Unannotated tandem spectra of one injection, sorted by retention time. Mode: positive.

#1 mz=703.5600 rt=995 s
184.0305 (1.000)
185.0130 (0.345)
186.0230 (0.163)
685.5805 (0.164)

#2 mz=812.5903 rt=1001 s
146.9814 (0.094)
162.9553 (0.077)
165.8275 (0.073)
184.0733 (1.000)
591.7313 (0.066)
627.5393 (0.182)
629.5142 (0.120)
691.2563 (0.064)
693.4435 (0.086)
753.4372 (0.072)

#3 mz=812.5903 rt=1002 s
627.6154 (0.110)
727.6049 (0.032)
752.5812 (0.042)
753.5474 (0.203)
754.6027 (1.000)

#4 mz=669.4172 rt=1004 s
559.5697 (0.102)
566.1639 (0.068)
575.6014 (0.110)
584.2322 (0.078)
610.9031 (0.391)
611.5197 (1.000)
625.5638 (0.141)
650.6743 (0.106)
651.6208 (0.103)
660.6083 (0.319)

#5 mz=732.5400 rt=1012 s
184.0721 (1.000)
185.0686 (0.248)
186.0548 (0.102)

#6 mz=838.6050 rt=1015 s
146.9817 (0.678)
184.0732 (0.221)
428.0433 (0.044)
547.4645 (0.061)
548.4756 (0.371)
569.4581 (0.159)
570.4568 (1.000)
655.3698 (0.060)
694.4493 (0.670)
753.5240 (0.411)

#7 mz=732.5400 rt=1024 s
184.0286 (1.000)
185.0221 (0.305)
186.0355 (0.118)
591.5507 (0.047)

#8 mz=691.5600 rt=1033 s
184.0732 (1.000)
185.0769 (0.275)
186.0777 (0.117)

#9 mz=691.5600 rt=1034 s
184.0618 (1.000)
185.0539 (0.341)
186.0564 (0.134)
673.5805 (0.145)

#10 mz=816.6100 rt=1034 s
184.0095 (0.073)
520.4536 (0.091)
546.5147 (0.050)
633.5461 (0.037)
756.5181 (0.037)
757.5122 (0.342)
758.5688 (1.000)
784.7685 (0.061)
798.6202 (0.168)
799.8531 (0.056)

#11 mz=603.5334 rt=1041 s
163.1576 (0.070)
189.1540 (0.061)
245.2210 (0.103)
249.1367 (0.067)
263.2029 (0.454)
267.2144 (0.212)
319.2463 (0.514)
529.5024 (0.137)
547.5212 (0.060)
603.5271 (1.000)

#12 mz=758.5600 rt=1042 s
184.0044 (1.000)
184.9880 (0.270)
185.9999 (0.101)

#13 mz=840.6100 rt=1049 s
184.1120 (0.038)
603.5691 (0.121)
627.6448 (0.045)
655.6466 (0.055)
780.5995 (0.141)
781.5966 (0.238)
782.6256 (1.000)
796.5478 (0.032)
802.5945 (0.291)
803.5372 (0.080)

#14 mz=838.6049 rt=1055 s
653.6257 (1.000)
778.5941 (0.126)
780.0059 (0.116)
780.6213 (0.995)

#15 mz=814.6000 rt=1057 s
627.5995 (0.107)
628.6531 (0.188)
629.5956 (1.000)
755.9885 (0.046)
756.6081 (0.675)

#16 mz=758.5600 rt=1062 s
184.0386 (1.000)
185.0363 (0.281)
186.0227 (0.110)

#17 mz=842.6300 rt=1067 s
518.2949 (0.089)
600.4026 (0.079)
657.5925 (0.050)
771.5547 (0.140)
782.7603 (0.052)
783.5349 (0.334)
784.5312 (0.996)
804.5762 (1.000)
805.6142 (0.602)
824.7253 (0.061)

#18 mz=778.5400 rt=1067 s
146.9818 (0.500)
184.0732 (0.054)
463.2217 (0.034)
573.4874 (0.264)
595.4694 (1.000)
719.4623 (0.562)
778.5349 (0.338)

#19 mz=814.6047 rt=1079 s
95.0853 (0.042)
124.9991 (0.059)
184.0731 (1.000)
341.3054 (0.071)
342.3077 (0.102)
343.3127 (0.040)
629.5406 (0.206)
673.5085 (0.047)
814.5942 (0.037)

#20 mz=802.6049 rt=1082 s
146.9819 (0.129)
184.0734 (1.000)
185.0770 (0.072)
302.9718 (0.052)
473.9102 (0.050)
563.0742 (0.050)
619.4674 (0.388)
683.4581 (0.070)
720.4543 (0.206)
743.4344 (0.080)

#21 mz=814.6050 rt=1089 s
183.9948 (0.033)
627.5640 (0.095)
628.5398 (0.120)
629.5532 (1.000)
754.4833 (0.034)
755.5023 (0.083)
756.5617 (0.922)

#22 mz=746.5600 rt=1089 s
184.0740 (1.000)
185.0703 (0.268)
186.0891 (0.090)
362.1967 (0.071)
622.6228 (0.147)

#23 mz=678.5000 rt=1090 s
95.0852 (0.034)
109.1010 (0.043)
121.1012 (0.031)
184.0733 (0.151)
209.1902 (0.033)
210.1935 (0.040)
535.4723 (0.098)
536.4749 (0.128)
537.4781 (1.000)

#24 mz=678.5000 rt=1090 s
535.5234 (0.105)
536.5549 (0.150)
537.4863 (1.000)

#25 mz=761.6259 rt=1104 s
183.9789 (0.876)
478.4668 (0.275)
502.3480 (0.204)
526.2668 (0.188)
610.2594 (0.195)
621.9165 (0.189)
634.1530 (0.559)
703.5409 (0.766)
732.8500 (0.457)
743.6598 (1.000)

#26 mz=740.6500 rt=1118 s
184.0778 (1.000)
185.0522 (0.262)
186.0643 (0.100)
599.5162 (0.042)
722.7015 (0.149)

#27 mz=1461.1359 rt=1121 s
729.6371 (0.552)
730.6839 (0.037)
731.8782 (0.054)
732.6160 (0.680)
743.6298 (0.034)
746.6194 (0.079)
915.6378 (1.000)

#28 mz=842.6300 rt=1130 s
657.5314 (0.053)
783.6132 (0.138)
784.5942 (1.000)
804.5445 (0.201)
805.6318 (0.033)

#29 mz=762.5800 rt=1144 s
124.9999 (0.033)
184.0733 (1.000)
185.0770 (0.443)
186.0777 (0.473)
187.0810 (0.111)

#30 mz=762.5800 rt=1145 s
184.0732 (1.000)
185.0720 (0.572)
186.0436 (0.576)
187.0256 (0.112)

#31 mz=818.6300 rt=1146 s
184.0535 (0.393)
759.5087 (0.106)
760.5721 (1.000)
780.5507 (0.078)

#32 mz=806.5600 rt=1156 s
146.9818 (0.513)
184.0733 (0.160)
465.2379 (0.033)
601.5190 (0.281)
623.5010 (1.000)
747.4940 (0.573)
806.5680 (0.329)

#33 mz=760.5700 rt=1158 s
184.0358 (1.000)
185.0357 (0.273)
186.0384 (0.108)

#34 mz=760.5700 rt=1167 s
184.0624 (1.000)
185.0495 (0.258)
186.0601 (0.108)

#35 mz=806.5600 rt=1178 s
146.9818 (0.427)
184.0734 (0.034)
601.5190 (0.238)
623.5009 (1.000)
747.4938 (0.562)
806.5677 (0.323)

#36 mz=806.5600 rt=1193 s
146.9818 (0.361)
184.0733 (0.308)
601.5191 (0.199)
623.5010 (1.000)
747.4940 (0.528)
806.5673 (0.306)

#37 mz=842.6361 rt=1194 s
657.5721 (0.119)
783.4973 (0.103)
784.5466 (1.000)
785.3582 (0.033)

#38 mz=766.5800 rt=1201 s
184.0912 (0.177)
625.5565 (1.000)
706.5627 (0.140)
707.5603 (0.103)

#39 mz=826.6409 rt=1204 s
184.1945 (0.141)
627.6114 (0.090)
641.6746 (0.141)
643.5978 (0.084)
766.8423 (0.121)
767.7238 (0.474)
768.7220 (1.000)
794.7339 (0.051)
808.7651 (0.072)
826.6387 (0.603)

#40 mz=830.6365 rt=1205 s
124.9993 (0.060)
146.9813 (0.168)
184.0732 (1.000)
185.0775 (0.086)
194.9592 (0.049)
352.9337 (0.046)
445.2770 (0.067)
646.5673 (0.058)
647.5606 (0.570)
771.5584 (0.104)

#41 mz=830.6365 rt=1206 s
184.0194 (0.090)
504.4077 (0.118)
647.6047 (0.082)
771.4869 (1.000)
772.6743 (0.654)

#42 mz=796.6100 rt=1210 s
184.0308 (1.000)
185.0192 (0.173)
736.5184 (0.138)
737.6032 (0.041)

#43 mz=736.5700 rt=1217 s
124.9997 (0.034)
184.0731 (1.000)
185.0768 (0.249)
186.0775 (0.102)

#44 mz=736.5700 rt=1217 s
184.0600 (1.000)
185.0587 (0.257)
186.0742 (0.101)

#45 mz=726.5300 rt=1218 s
361.2338 (0.158)
362.2346 (0.317)
363.2250 (0.192)
364.2018 (0.746)
365.2119 (1.000)
366.2152 (0.504)
390.1979 (0.090)
585.5682 (0.045)
707.5436 (0.060)
708.5037 (0.264)

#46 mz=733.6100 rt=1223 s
184.0732 (1.000)
185.0768 (0.281)
186.0776 (0.113)

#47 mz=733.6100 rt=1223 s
184.0684 (1.000)
185.0627 (0.244)
186.0147 (0.116)
715.7026 (0.202)

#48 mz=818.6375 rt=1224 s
184.0432 (0.143)
758.6862 (0.038)
759.5365 (0.169)
760.5838 (1.000)

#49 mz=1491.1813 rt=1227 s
731.5938 (0.477)
760.5864 (0.737)
774.5792 (0.082)
943.5980 (1.000)

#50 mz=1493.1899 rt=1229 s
731.5928 (0.318)
732.5983 (0.564)
733.6407 (0.266)
760.5436 (0.466)
761.5878 (0.725)
762.5704 (0.405)
775.6748 (0.078)
943.6346 (0.486)
944.6449 (1.000)
945.6256 (0.815)

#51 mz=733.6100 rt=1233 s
184.0732 (1.000)
185.0768 (0.276)
186.0778 (0.104)

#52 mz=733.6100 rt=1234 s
184.0988 (1.000)
185.0880 (0.299)
186.1268 (0.123)
715.7678 (0.181)

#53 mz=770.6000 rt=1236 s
184.0989 (1.000)
185.0990 (0.103)
186.0749 (0.034)
629.6492 (0.180)

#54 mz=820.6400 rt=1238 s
184.0550 (0.944)
637.6401 (0.185)
761.5446 (1.000)
762.6404 (0.374)
782.6570 (0.164)
783.7709 (0.030)

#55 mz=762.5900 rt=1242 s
184.0819 (1.000)
185.0850 (0.264)
186.2167 (0.103)

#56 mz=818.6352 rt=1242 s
184.1097 (0.193)
374.3462 (0.033)
504.3840 (0.058)
506.4743 (0.037)
552.4376 (0.038)
676.7929 (0.064)
677.6390 (0.167)
759.6461 (0.140)
760.6495 (1.000)

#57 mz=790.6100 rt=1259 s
124.9996 (0.034)
184.0732 (1.000)
185.0768 (0.401)
186.0776 (0.403)
187.0810 (0.079)

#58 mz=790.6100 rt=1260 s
184.0465 (1.000)
185.0473 (0.476)
186.0523 (0.396)
187.0570 (0.094)

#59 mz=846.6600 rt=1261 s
184.0453 (0.232)
787.6432 (0.213)
788.5596 (1.000)
808.5554 (0.224)
809.6965 (0.062)

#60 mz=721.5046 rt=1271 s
184.1086 (1.000)
185.0484 (0.159)
270.2716 (0.185)
280.3190 (0.562)
393.4142 (0.096)
464.3560 (0.083)
567.4581 (0.117)
596.6361 (0.161)
597.6294 (0.566)
663.3810 (0.103)

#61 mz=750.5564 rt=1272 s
146.9817 (0.093)
184.0732 (0.392)
185.0770 (0.078)
439.2034 (0.038)
495.2662 (0.675)
551.3286 (1.000)
607.3915 (0.570)
626.5219 (0.035)
663.4534 (0.101)

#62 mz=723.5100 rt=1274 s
184.0202 (0.062)
185.1527 (0.053)
186.0858 (0.054)
598.5679 (0.222)
599.5925 (0.327)
608.4902 (0.068)
663.4667 (0.408)
664.5432 (1.000)

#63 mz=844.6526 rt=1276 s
184.1362 (0.139)
268.2085 (0.050)
659.6578 (0.467)
661.6105 (0.044)
752.7554 (0.039)
760.8484 (0.076)
785.5888 (1.000)
786.6599 (0.875)
812.8078 (0.050)

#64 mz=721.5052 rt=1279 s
184.0732 (1.000)
185.0768 (0.270)
186.0776 (0.154)
603.5128 (0.041)

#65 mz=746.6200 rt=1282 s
184.0357 (0.841)
185.0173 (0.130)
603.5864 (0.083)
604.6251 (0.149)
605.5553 (1.000)
728.6088 (0.105)

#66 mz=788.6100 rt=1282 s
184.0227 (1.000)
185.0105 (0.228)
186.0741 (0.050)

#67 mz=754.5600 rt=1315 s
361.2631 (0.140)
362.2614 (0.250)
363.2652 (0.149)
392.3073 (0.674)
393.2821 (1.000)
394.2609 (0.532)
613.5336 (0.031)
735.8198 (0.049)
736.5747 (0.268)

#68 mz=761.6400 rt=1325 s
184.0704 (1.000)
185.1028 (0.252)
186.1311 (0.123)
743.7293 (0.179)

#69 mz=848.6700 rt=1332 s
184.0181 (1.000)
789.5206 (0.348)
790.5842 (0.602)
810.6541 (0.036)

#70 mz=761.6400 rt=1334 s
184.0353 (1.000)
185.0365 (0.273)
186.0200 (0.119)
743.5944 (0.199)

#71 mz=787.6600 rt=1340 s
184.0614 (1.000)
185.0419 (0.283)
186.0555 (0.099)
769.7035 (0.198)

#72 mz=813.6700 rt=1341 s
184.0768 (1.000)
185.0688 (0.254)
186.1143 (0.081)
794.8172 (0.057)
795.7691 (0.235)

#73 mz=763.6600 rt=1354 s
184.0453 (1.000)
185.0312 (0.285)
186.0359 (0.108)
745.6396 (0.079)

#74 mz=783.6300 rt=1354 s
146.9819 (0.113)
184.0734 (0.061)
600.5695 (0.608)
724.5623 (1.000)
783.6362 (0.248)

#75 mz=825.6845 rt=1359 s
183.9893 (1.000)
765.5583 (0.050)
766.5550 (0.195)
796.3198 (0.032)
807.6474 (0.216)

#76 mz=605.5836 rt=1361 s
97.1013 (0.049)
109.1009 (0.047)
135.1185 (0.060)
225.2215 (0.050)
272.3013 (0.048)
299.2574 (1.000)
346.3331 (0.934)
358.1348 (0.042)
516.5623 (0.040)
570.5458 (0.524)

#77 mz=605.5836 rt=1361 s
299.2380 (0.668)
300.2659 (0.030)
345.3737 (0.035)
346.3432 (0.657)
569.5909 (0.060)
570.5759 (0.770)
588.5460 (1.000)

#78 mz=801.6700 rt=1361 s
184.0587 (1.000)
185.0853 (0.223)
186.0663 (0.062)
782.7537 (0.071)
783.8310 (0.171)

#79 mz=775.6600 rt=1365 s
184.0628 (1.000)
185.0602 (0.275)
186.0522 (0.080)
756.7341 (0.035)
757.6591 (0.157)

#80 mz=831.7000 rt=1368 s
183.9991 (1.000)
184.9678 (0.096)
186.0196 (0.042)
385.2195 (0.056)
386.2609 (0.044)
446.3295 (0.193)
447.2855 (0.198)
772.5769 (0.042)
802.1123 (0.032)
813.6276 (0.604)

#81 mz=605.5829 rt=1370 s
264.2458 (0.098)
265.2421 (0.073)
299.2424 (0.716)
300.2462 (0.045)
345.4234 (0.039)
346.3351 (0.582)
569.5963 (0.048)
570.5781 (0.789)
587.6051 (0.307)
588.5895 (1.000)

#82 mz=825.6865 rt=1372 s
184.0571 (1.000)
765.6643 (0.051)
766.6359 (0.446)
807.7383 (0.208)

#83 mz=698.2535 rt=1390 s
149.0448 (0.539)
167.0554 (0.108)
207.0322 (0.130)
221.0844 (1.000)
225.0428 (0.739)
239.0949 (0.392)
281.0508 (0.393)
295.1031 (0.295)
299.0614 (0.355)
369.1222 (0.097)

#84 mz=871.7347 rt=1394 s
250.2275 (0.214)
268.1508 (0.875)
269.1731 (0.187)
601.7952 (0.145)
688.5107 (0.554)
787.6318 (0.880)
812.6572 (0.190)
813.6271 (1.000)
838.4514 (0.136)
852.7842 (0.154)

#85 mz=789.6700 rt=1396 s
184.0229 (1.000)
185.0224 (0.230)
186.0122 (0.056)
770.6739 (0.062)
771.6580 (0.149)

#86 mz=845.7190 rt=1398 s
184.0857 (0.803)
268.2050 (1.000)
269.0562 (0.288)
530.1199 (0.167)
732.8264 (0.156)
761.6465 (0.381)
787.8115 (0.485)
827.7050 (0.467)
836.3018 (0.172)
837.1546 (0.587)

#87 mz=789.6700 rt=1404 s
184.0737 (1.000)
185.0525 (0.240)
186.0986 (0.069)
770.7092 (0.065)
771.7609 (0.174)

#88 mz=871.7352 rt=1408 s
184.1440 (0.233)
268.2693 (0.206)
686.6323 (0.131)
688.6277 (0.293)
689.6923 (0.142)
787.7068 (0.426)
795.8814 (0.101)
812.4990 (0.958)
813.5928 (1.000)
871.7225 (0.616)

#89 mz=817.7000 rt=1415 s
184.0533 (1.000)
185.0390 (0.262)
186.0385 (0.095)
799.7115 (0.119)

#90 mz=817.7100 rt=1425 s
184.0245 (1.000)
185.0281 (0.310)
186.0206 (0.105)
758.7067 (0.033)
761.6495 (0.131)
799.7138 (0.156)

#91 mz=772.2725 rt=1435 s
149.0449 (0.538)
184.0734 (0.146)
207.0323 (0.136)
221.0845 (1.000)
225.0429 (0.726)
239.0951 (0.414)
281.0510 (0.368)
295.1033 (0.208)
299.0616 (0.357)
355.0700 (0.123)

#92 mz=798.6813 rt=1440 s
618.6432 (0.209)
636.6243 (0.072)
739.5917 (0.206)
780.7253 (1.000)

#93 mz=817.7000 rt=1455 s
184.0161 (1.000)
185.0065 (0.279)
186.0233 (0.105)
799.6923 (0.262)

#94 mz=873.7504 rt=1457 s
268.2034 (0.264)
594.2908 (0.177)
599.2837 (0.146)
635.5175 (0.209)
789.7731 (0.200)
814.6414 (0.293)
815.6863 (1.000)
855.7144 (0.699)
856.7168 (0.224)
873.7431 (0.479)

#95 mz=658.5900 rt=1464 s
412.4134 (0.031)
413.3271 (0.035)
439.4268 (0.264)
440.3861 (0.832)
441.3479 (1.000)
469.4862 (0.035)

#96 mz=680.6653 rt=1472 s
316.3388 (0.063)
362.3616 (0.048)
383.4091 (0.118)
604.6979 (0.346)
622.5645 (1.000)
624.4874 (0.069)
637.5273 (0.073)
644.9435 (0.127)
650.5800 (0.049)
662.7310 (0.603)

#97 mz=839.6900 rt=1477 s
146.9818 (0.248)
634.6501 (0.077)
655.6161 (0.063)
656.6299 (1.000)
780.6237 (0.556)
839.6969 (0.046)

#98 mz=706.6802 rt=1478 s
184.0719 (0.079)
436.2869 (0.139)
467.4643 (0.131)
579.4459 (0.194)
580.3305 (0.620)
581.3924 (0.126)
630.6204 (0.468)
648.5217 (1.000)
688.5095 (0.292)
689.6857 (0.213)

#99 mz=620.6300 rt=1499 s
250.2530 (0.137)
251.2565 (0.130)
253.2721 (0.071)
264.2687 (0.586)
265.2721 (0.615)
266.2741 (0.089)
282.2791 (0.129)
283.2827 (0.157)
602.6220 (0.083)
620.6342 (1.000)

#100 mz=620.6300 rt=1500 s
250.2107 (0.124)
251.2067 (0.113)
264.2310 (0.523)
265.2173 (0.549)
266.2056 (0.179)
589.6259 (0.132)
590.5995 (0.117)
601.6219 (0.938)
602.5868 (1.000)
620.6354 (0.828)

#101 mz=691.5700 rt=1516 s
440.3992 (0.082)
461.4070 (0.239)
462.3963 (0.505)
463.3948 (0.146)
468.5060 (0.154)
469.4330 (0.062)
489.4548 (0.392)
490.4271 (1.000)
491.4210 (0.324)
518.4823 (0.059)

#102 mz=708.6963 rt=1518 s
411.4736 (0.044)
631.7032 (0.032)
632.7214 (0.831)
649.5463 (0.036)
650.6017 (1.000)
651.5362 (0.059)
690.6244 (0.089)
708.7016 (0.135)

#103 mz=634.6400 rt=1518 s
252.2686 (0.099)
253.2720 (0.122)
264.2687 (0.773)
265.2720 (1.000)
266.2749 (0.268)
282.2790 (0.176)
283.2825 (0.221)
284.2851 (0.062)
368.3886 (0.078)
616.6367 (0.165)

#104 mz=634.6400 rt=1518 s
264.2818 (0.317)
265.2741 (0.420)
266.2827 (0.203)
282.2847 (0.038)
283.2791 (0.048)
369.3959 (0.036)
603.6988 (0.036)
604.6558 (0.135)
615.8162 (0.229)
616.6754 (1.000)

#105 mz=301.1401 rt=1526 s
121.0372 (0.340)
133.0093 (0.206)
180.1709 (0.236)
185.1350 (0.244)
219.0686 (0.390)
243.1818 (0.492)
245.0774 (0.944)
273.3002 (0.469)
282.2742 (0.206)
283.2076 (1.000)

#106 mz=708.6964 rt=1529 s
341.2457 (0.147)
413.3523 (0.249)
438.3066 (1.000)
439.3664 (0.193)
452.3727 (0.169)
650.7176 (0.131)
664.6933 (0.082)
673.6433 (0.075)
690.5440 (0.289)
691.4816 (0.197)

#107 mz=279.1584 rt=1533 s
149.0232 (1.000)

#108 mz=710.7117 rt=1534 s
411.3432 (0.795)
437.3649 (0.542)
439.4896 (0.562)
465.4331 (0.421)
467.4128 (0.292)
493.5329 (0.669)
495.4780 (0.466)
523.5054 (1.000)
605.5333 (0.284)
652.6907 (0.268)

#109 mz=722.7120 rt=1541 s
397.2948 (0.118)
398.3832 (0.102)
598.5874 (0.405)
599.6648 (0.212)
646.6747 (0.502)
663.4495 (0.184)
664.6647 (1.000)
687.6061 (0.165)
704.6956 (0.267)
705.5939 (0.488)

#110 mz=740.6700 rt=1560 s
439.3889 (0.201)
440.3854 (0.518)
441.3788 (0.433)
466.4062 (0.116)
467.3904 (0.140)
495.4341 (0.100)
521.5161 (0.190)
522.5033 (0.712)
523.4673 (1.000)
723.6656 (0.184)

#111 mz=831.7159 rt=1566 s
161.1324 (0.414)
184.0732 (0.458)
185.0779 (0.075)
229.1196 (0.340)
265.2532 (0.088)
407.7013 (0.060)
527.4091 (0.734)
549.3919 (0.955)
603.5348 (0.602)
625.5161 (1.000)

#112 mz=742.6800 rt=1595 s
440.4003 (0.249)
441.3878 (0.211)
467.4454 (0.128)
468.4355 (0.347)
469.4237 (0.336)
496.4518 (0.335)
497.4619 (0.365)
523.5425 (0.175)
524.4989 (0.700)
525.4882 (1.000)

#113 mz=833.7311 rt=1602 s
521.4608 (0.092)
536.3172 (0.093)
549.4644 (0.158)
551.4222 (0.185)
561.3029 (0.074)
627.6573 (0.503)
774.5115 (0.301)
815.7883 (0.082)
816.7375 (0.187)
833.7427 (1.000)

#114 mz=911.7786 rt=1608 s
97.9342 (0.992)
169.9322 (0.739)
207.8430 (0.996)
219.8082 (0.718)
546.4624 (1.000)
552.6258 (0.698)
564.8365 (0.761)

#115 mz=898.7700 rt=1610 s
597.4778 (0.044)
598.5303 (0.046)
599.4958 (0.128)
600.5009 (0.298)
601.4937 (0.286)
602.5835 (0.035)
643.5245 (0.065)
863.7175 (0.050)
880.8649 (0.196)
881.7738 (1.000)

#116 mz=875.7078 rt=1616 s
575.4900 (0.025)
593.5056 (0.024)
595.4196 (0.181)
596.5847 (0.026)
597.4492 (0.255)
598.4438 (0.029)
619.4532 (0.256)
620.4370 (0.027)
621.4362 (0.034)
875.7010 (1.000)

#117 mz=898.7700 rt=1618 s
597.5163 (0.035)
598.5167 (0.121)
599.5095 (0.173)
600.5148 (0.131)
601.5062 (0.203)
602.5056 (0.178)
603.5233 (0.163)
863.7530 (0.073)
880.8252 (0.143)
881.7358 (1.000)

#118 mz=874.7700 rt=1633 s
573.5888 (0.138)
574.5696 (0.376)
575.5643 (0.491)
576.5632 (0.402)
577.5660 (0.413)
601.6108 (0.225)
602.5895 (0.353)
603.5654 (0.425)
856.8928 (0.104)
857.8438 (1.000)

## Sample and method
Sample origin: Homo sapiens
Instrument: LTQ Velos ETD
Material: blood plasma
Method: LC-MS/MS lipidomics positive mode
Clinical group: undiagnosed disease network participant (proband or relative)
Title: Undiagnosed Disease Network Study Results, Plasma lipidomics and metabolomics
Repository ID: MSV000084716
